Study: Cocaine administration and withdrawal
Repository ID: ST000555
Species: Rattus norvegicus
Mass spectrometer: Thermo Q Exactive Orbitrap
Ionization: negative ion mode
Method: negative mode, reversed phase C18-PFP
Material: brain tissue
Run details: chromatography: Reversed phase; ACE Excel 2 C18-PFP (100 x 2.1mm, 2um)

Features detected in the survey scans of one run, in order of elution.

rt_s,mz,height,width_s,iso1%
82,499.3,9.0e3,2,53
82,582.3,8.9e3,2,27
82,370.2,1.6e4,2,21
82,491.2,6.2e3,2,-
83,385.1,2.6e4,2,12
83,329.1,1.4e4,2,16
83,884.2,7.1e3,3,-
83,803.0,6.7e3,2,18
83,344.2,3.7e4,2,12
83,841.3,1.2e4,3,-
83,360.1,7.7e3,2,-
83,788.4,6.0e3,3,-
83,515.1,5.8e3,1,-
84,957.8,8.9e3,1,-
84,922.1,7.2e3,2,-
84,224.1,5.8e3,2,-
84,188.1,3.7e4,2,11
84,401.2,3.2e4,2,20
84,556.4,2.9e4,3,-
84,116.1,1.8e4,2,-
84,662.0,1.7e4,2,20
84,581.3,8.5e3,2,-
84,859.3,6.3e3,2,-
84,858.1,5.9e3,2,-
84,707.6,5.7e3,3,-
85,358.2,1.2e4,2,-
85,440.2,7.1e3,3,-
86,194.1,2.9e4,2,12
86,524.0,1.2e4,2,36
86,433.3,5.9e3,2,-
86,459.2,5.7e3,2,-
86,473.3,5.6e3,2,-
86,344.1,2.7e4,2,-
86,155.1,2.3e4,2,7
86,587.9,2.2e4,2,24
86,149.0,1.1e4,2,12
86,373.5,6.4e3,4,-
86,190.1,6.4e3,2,-
86,423.0,3.3e4,2,33
86,329.1,3.1e4,2,17
86,306.1,6.9e3,2,-
86,412.1,6.5e3,2,-
86,201.1,6.4e3,2,-
86,520.2,5.8e3,3,-
87,404.2,1.4e4,2,36
87,417.1,8.7e3,2,24
87,197.0,6.6e3,10,24
87,173.2,6.2e3,2,-
87,255.3,3.0e4,2,-
87,381.2,1.9e4,2,29
87,461.3,1.4e4,2,-
87,554.1,9.4e3,2,-
87,723.0,6.5e3,2,-
88,528.9,2.2e4,1,-
88,146.1,1.3e4,2,16
88,88.0,1.0e4,2,-
88,302.1,8.7e3,2,-
88,563.0,5.8e3,2,42
88,374.1,3.3e4,3,24
88,116.1,9.0e3,2,-
88,475.5,6.7e3,4,-
88,622.2,6.6e3,2,-
88,316.1,6.3e3,2,-
88,380.2,6.1e3,3,-
88,454.2,1.2e4,3,40
88,125.1,7.3e3,2,-
88,459.2,5.7e3,2,36
89,501.2,3.8e4,2,16
89,454.0,1.5e4,3,33
89,290.1,1.0e4,2,15
89,642.0,6.9e3,2,25
89,160.1,6.4e3,3,-
89,204.1,2.3e4,2,-
89,400.2,1.4e4,2,29
89,317.2,9.9e3,2,-
89,206.1,9.8e3,3,-
89,482.0,8.4e3,2,46
89,505.0,6.9e3,1,-
89,389.1,6.4e3,2,35
89,201.1,6.0e3,2,-
90,236.1,1.7e4,2,27
90,224.2,1.1e4,2,-
90,272.2,1.0e4,3,-
90,394.1,1.0e4,2,-
90,453.3,9.2e3,2,-
90,484.1,8.6e3,1,35
90,506.2,7.5e3,2,-
90,243.2,2.8e4,2,-
91,221.2,2.4e4,2,-
91,465.2,1.2e4,2,37
91,541.0,9.8e3,2,33
91,256.2,8.8e3,2,-
91,244.2,8.8e3,2,-
91,886.8,8.0e3,3,-
91,440.2,7.9e3,2,-
91,241.2,5.8e3,2,-
91,324.1,2.7e4,1,11
91,167.1,2.7e4,2,12
91,219.1,1.3e4,2,-
91,289.2,1.1e4,2,-
92,350.1,3.5e4,4,21
92,419.2,1.1e4,2,-
92,301.1,1.0e4,2,-
92,700.1,8.2e3,2,32
92,530.9,7.4e3,2,-
92,475.3,6.1e3,2,-
92,622.0,1.7e4,2,36
92,302.1,1.0e4,3,-
93,206.1,3.5e4,2,-
93,274.1,1.5e4,2,-
93,476.2,1.2e4,2,27
93,259.2,9.6e3,2,-
93,228.1,2.6e4,2,-
93,567.1,2.3e4,2,-
93,257.2,1.9e4,2,24
93,612.1,1.7e4,2,23
93,756.0,1.2e4,2,29
93,503.1,9.1e3,2,37
93,305.1,8.6e3,2,-
93,451.1,7.6e3,2,-
93,626.9,7.4e3,1,-
93,634.1,7.2e3,2,35
93,629.0,6.5e3,6,-
94,835.0,2.0e4,2,29
94,736.1,1.3e4,2,39
94,279.1,1.0e4,2,-
94,681.1,6.5e3,2,45
94,444.2,1.3e4,3,-
94,712.1,1.3e4,2,-
94,251.1,1.1e4,2,12
94,207.1,6.6e3,3,-
94,542.8,2.9e4,2,24
94,330.1,2.6e4,2,-
94,597.9,1.8e4,2,22
94,865.9,9.7e3,2,46
94,597.2,5.7e3,3,-
95,420.2,1.6e4,2,-
95,264.1,7.5e3,2,-
95,293.1,6.6e3,2,-
95,964.9,5.6e3,2,-
95,591.3,2.0e4,4,35
95,859.0,1.7e4,2,38
95,550.9,1.3e4,2,-
95,229.1,1.2e4,2,-
95,712.9,8.4e3,6,45
96,761.1,3.6e4,1,34
96,663.9,2.4e4,1,29
96,372.2,2.3e4,2,17
96,753.1,1.6e4,2,31
96,378.2,1.5e4,2,-
96,655.9,9.3e3,2,34
96,810.2,6.9e3,2,-
96,568.1,6.1e3,1,-
96,971.9,6.1e3,1,-
96,369.1,2.8e4,2,21
96,947.0,7.5e3,2,-
97,694.8,3.0e4,2,37
97,243.1,1.0e4,2,-
97,663.1,7.9e3,3,-
97,847.3,6.4e3,4,-
97,170.0,3.9e4,2,-
97,259.2,1.6e4,2,-
97,979.0,1.1e4,1,65
97,977.3,1.1e4,2,-
97,825.0,6.5e3,3,66
97,150.1,6.5e3,2,-
97,126.1,6.4e3,2,-
97,331.2,5.9e3,4,-
98,895.9,2.1e4,2,38
98,330.1,1.6e4,2,-
98,316.2,1.3e4,2,-
98,881.9,1.0e4,2,28
98,295.1,7.6e3,2,-
98,770.0,7.0e3,1,75
98,870.1,5.7e3,3,-
98,383.2,2.0e4,2,-
98,435.1,1.1e4,3,-
99,251.1,3.9e4,1,-
99,393.1,1.4e4,3,-
99,452.1,1.1e4,6,-
99,256.1,9.3e3,2,-
99,217.1,9.3e3,2,-
99,434.1,8.6e3,10,-
99,341.1,6.2e3,2,-
99,187.1,5.7e3,2,-
99,677.2,1.3e4,2,-
99,419.2,1.2e4,2,-
99,445.2,1.0e4,2,-
99,454.2,9.8e3,2,-
99,162.0,8.3e3,2,-
99,325.2,7.6e3,2,-
99,245.1,7.3e3,2,21
100,436.2,1.7e4,2,-
100,590.1,1.5e4,2,-
100,542.2,1.1e4,2,43
100,618.3,1.0e4,2,-
100,619.2,1.6e4,2,56
100,164.0,2.2e4,3,-
100,316.1,1.2e4,2,31
100,955.4,9.5e3,2,63
100,549.1,8.9e3,2,55
100,484.2,8.5e3,4,-
100,650.2,7.0e3,6,-
100,300.2,6.9e3,2,-
101,157.1,3.4e4,2,10
101,484.8,3.1e4,2,27
101,437.2,2.3e4,2,34
101,544.1,1.3e4,2,37
101,281.2,1.1e4,2,-
101,421.1,7.5e3,3,-
101,777.0,7.5e3,2,53
101,466.3,6.7e3,3,-
101,269.0,1.5e4,2,-
101,137.0,1.1e4,3,-
101,175.1,1.0e4,4,-
101,174.1,8.6e3,3,-
101,500.0,7.8e3,3,50
102,250.1,3.3e4,2,-
102,475.2,1.9e4,2,17
102,266.1,1.9e4,2,-
102,520.0,6.4e3,3,45
102,400.1,3.0e4,2,-
102,259.1,1.9e4,2,17
102,395.1,1.2e4,3,-
102,635.3,1.1e4,3,42
102,488.1,1.1e4,3,41
102,227.1,1.0e4,2,-
103,160.0,3.2e4,2,-
103,643.1,1.7e4,2,34
103,328.1,1.6e4,2,15
103,467.1,9.5e3,2,45
103,206.0,5.8e3,2,-
103,314.1,2.8e4,3,20
103,738.9,2.6e4,1,36
103,229.2,1.1e4,2,-
103,239.1,1.1e4,2,-
103,244.1,9.4e3,2,-
103,761.2,9.2e3,2,62
103,684.0,9.2e3,2,-
104,238.1,3.2e4,2,-
104,256.2,1.5e4,4,-
104,274.1,9.3e3,3,-
104,263.1,7.8e3,2,-
104,335.2,6.4e3,3,-
104,194.1,5.9e3,2,-
104,258.1,2.7e4,2,-
104,257.1,1.9e4,2,-
104,447.2,1.4e4,2,36
104,281.2,1.3e4,2,-
104,125.0,9.1e3,2,-
104,499.2,7.9e3,2,-
104,539.1,6.4e3,2,-
105,400.1,2.6e4,2,38
105,410.1,3.0e4,2,26
105,288.0,1.6e4,2,-
105,251.2,7.8e3,2,-
105,549.2,6.5e3,4,-
106,383.2,2.0e4,2,-
106,469.2,6.8e3,2,33
106,719.3,8.9e3,2,-
106,782.3,7.1e3,3,-
106,396.2,6.8e3,2,-
106,696.0,5.7e3,3,-
107,208.1,3.7e4,2,9
107,557.1,1.3e4,2,34
107,365.1,9.7e3,2,-
107,547.0,8.8e3,2,53
107,559.1,5.8e3,2,-
107,313.1,3.7e4,2,-
107,693.8,1.5e4,1,34
107,541.9,7.8e3,1,-
107,544.1,6.5e3,2,-
108,257.1,1.4e4,2,-
108,560.1,1.1e4,2,50
108,200.1,7.7e3,2,-
108,661.9,3.2e4,1,35
108,661.2,2.0e4,2,-
108,684.2,1.7e4,3,35
108,738.7,1.4e4,2,-
108,458.3,1.1e4,2,-
108,977.0,1.1e4,3,-
108,915.5,6.2e3,2,-
108,467.1,6.2e3,2,-
108,352.1,5.8e3,3,-
109,900.1,2.1e4,2,60
109,190.1,1.9e4,2,14
109,130.1,1.9e4,2,-
109,390.1,1.5e4,3,-
109,593.2,1.0e4,6,57
109,551.0,9.5e3,2,-
109,916.2,6.7e3,4,27
109,281.2,3.9e4,2,16
109,607.2,3.5e4,2,32
109,609.3,2.2e4,2,30
109,522.1,9.4e3,2,-
109,899.4,8.5e3,3,-
109,922.2,8.5e3,2,41
109,592.1,5.6e3,4,-
110,721.0,8.2e3,2,-
110,526.0,1.1e4,3,-
111,153.0,1.3e4,2,-
111,276.1,6.0e3,2,-
111,759.1,2.9e4,2,25
111,443.3,9.8e3,2,-
111,187.2,9.0e3,2,-
111,598.0,8.7e3,2,-
112,436.2,3.3e4,2,25
112,341.1,7.6e3,2,32
112,270.1,1.3e4,2,16
112,368.2,7.4e3,2,-
112,304.1,6.7e3,3,22
113,352.1,2.9e4,2,22
113,286.0,9.0e3,2,-
113,374.2,7.3e3,3,-
113,175.2,6.9e3,3,-
113,272.1,2.8e4,2,17
113,303.1,7.1e3,2,-
114,775.1,9.2e3,2,-
114,241.0,1.9e4,2,-
114,125.0,1.8e4,2,-
114,356.1,1.2e4,2,-
114,488.1,6.5e3,3,-
115,499.2,2.4e4,2,24
115,331.1,2.2e4,2,-
115,296.2,9.0e3,2,-
115,337.1,6.1e3,4,-
115,526.3,3.0e4,2,30
115,551.2,1.3e4,3,32
115,332.2,1.1e4,2,-
115,239.2,7.4e3,2,-
115,218.1,3.9e4,1,-
115,231.1,2.2e4,2,25
115,596.3,1.6e4,2,-
115,523.2,8.5e3,3,49
115,414.2,8.4e3,3,-
115,315.2,7.7e3,2,-
115,521.3,7.1e3,5,-
115,542.4,7.0e3,3,-
115,197.1,6.0e3,7,-
116,249.1,2.8e4,2,17
116,715.3,2.8e4,2,56
116,215.1,2.5e4,2,-
116,245.2,2.4e4,2,24
116,367.3,1.9e4,3,-
116,240.1,1.7e4,2,-
116,540.4,1.6e4,1,44
116,364.2,1.4e4,2,-
116,385.3,1.2e4,2,-
116,154.1,1.1e4,2,-
116,560.3,9.7e3,3,50
116,234.1,8.2e3,3,-
116,344.2,7.6e3,3,-
116,277.2,7.4e3,5,-
116,192.1,7.1e3,3,-
116,387.3,7.0e3,3,-
116,415.2,6.8e3,2,-
116,366.2,6.2e3,3,-
116,556.3,5.8e3,6,-
116,463.2,5.7e3,3,-
116,457.1,5.7e3,3,-
116,187.1,1.8e4,2,-
116,413.0,1.2e4,3,-
116,210.0,1.1e4,2,25
116,314.2,8.6e3,2,-
116,572.2,7.5e3,3,52
116,298.2,7.0e3,2,-
116,359.3,6.6e3,3,-
116,732.2,6.3e3,3,-
116,308.2,6.2e3,4,-
117,259.1,1.2e4,2,-
117,375.2,9.7e3,2,-
117,564.2,7.2e3,3,56
117,563.3,6.9e3,2,-
117,326.2,6.8e3,2,-
117,497.2,6.4e3,3,-
117,325.2,6.2e3,3,-
117,293.1,1.9e4,2,-
117,329.1,1.2e4,3,-
117,417.2,9.1e3,3,-
117,322.2,8.3e3,3,-
117,804.1,7.1e3,3,53
118,862.0,1.8e4,2,34
118,683.2,1.8e4,2,47
118,516.3,1.6e4,2,25
118,351.1,1.5e4,1,-
118,335.1,1.4e4,2,34
118,194.1,1.2e4,2,-
118,536.3,7.7e3,2,-
118,532.3,7.1e3,3,-
118,389.1,6.5e3,3,-
118,675.3,6.1e3,4,-
118,587.2,5.9e3,2,-
118,639.3,5.8e3,8,-
118,580.3,5.7e3,4,-
118,681.0,1.2e4,2,-
118,459.2,1.0e4,3,33
118,147.1,8.9e3,2,-
118,402.2,6.5e3,2,-
119,358.2,2.2e4,2,-
119,219.1,8.3e3,2,-
